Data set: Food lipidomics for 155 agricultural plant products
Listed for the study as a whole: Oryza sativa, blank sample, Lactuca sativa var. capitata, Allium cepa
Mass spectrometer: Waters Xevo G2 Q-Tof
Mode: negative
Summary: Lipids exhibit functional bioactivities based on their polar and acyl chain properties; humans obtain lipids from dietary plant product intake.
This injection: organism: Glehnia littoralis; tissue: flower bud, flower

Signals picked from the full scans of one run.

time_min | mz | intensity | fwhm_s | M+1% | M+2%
6.81 | 127.0524 | 2.1e2 | 2 | - | -
6.81 | 701.5074 | 5.9e2 | 2 | - | -
6.81 | 931.7212 | 5.3e2 | 4 | - | -
6.81 | 769.4322 | 4.3e2 | 2 | - | -
6.81 | 187.9429 | 3.0e2 | 2 | - | -
6.82 | 700.4975 | 7.7e2 | 5 | - | -
6.82 | 932.7158 | 5.6e2 | 2 | - | -
6.82 | 959.7413 | 4.8e2 | 2 | - | -
6.82 | 150.0699 | 3.0e2 | 1 | - | -
6.82 | 669.4562 | 2.2e2 | 3 | - | -
6.82 | 322.7165 | 5.9e2 | 2 | - | -
6.82 | 148.0523 | 3.3e2 | 3 | - | -
6.82 | 916.7099 | 2.7e2 | 3 | - | -
6.82 | 195.8104 | 6.7e2 | 7 | - | -
6.82 | 136.0566 | 4.4e2 | 2 | - | -
6.82 | 139.0067 | 2.3e2 | 4 | - | -
6.83 | 158.9741 | 9.2e2 | 2 | - | -
6.83 | 942.7003 | 3.9e2 | 4 | - | -
6.83 | 933.7268 | 5.1e2 | 3 | - | -
6.83 | 137.0109 | 3.7e2 | 3 | - | -
6.83 | 693.4542 | 3.7e2 | 4 | - | -
6.83 | 142.8814 | 3.4e2 | 3 | - | -
6.83 | 200.8589 | 2.5e2 | 3 | - | -
6.84 | 687.6043 | 8.2e2 | 4 | 70 | -
6.84 | 947.6974 | 3.0e2 | 4 | - | -
6.84 | 688.6248 | 3.0e2 | 2 | - | -
6.85 | 144.8825 | 6.6e2 | 2 | - | -
6.85 | 300.2084 | 5.1e2 | 3 | - | -
6.85 | 101.9331 | 3.4e2 | 5 | - | -
6.85 | 219.8468 | 2.7e2 | 4 | - | -
6.85 | 134.0380 | 4.6e2 | 3 | - | -
6.85 | 757.4453 | 4.4e2 | 6 | - | -
6.85 | 1448.9363 | 2.3e2 | 2 | - | -
6.85 | 915.6711 | 2.2e2 | 3 | - | -
6.86 | 320.7160 | 3.1e2 | 2 | - | -
6.87 | 943.7444 | 4.3e2 | 3 | - | -
6.88 | 479.4827 | 8.2e2 | 5 | - | -
6.88 | 853.6127 | 2.8e2 | 3 | - | -
6.89 | 756.4453 | 3.6e2 | 3 | - | -
6.89 | 961.7605 | 3.4e2 | 6 | - | -
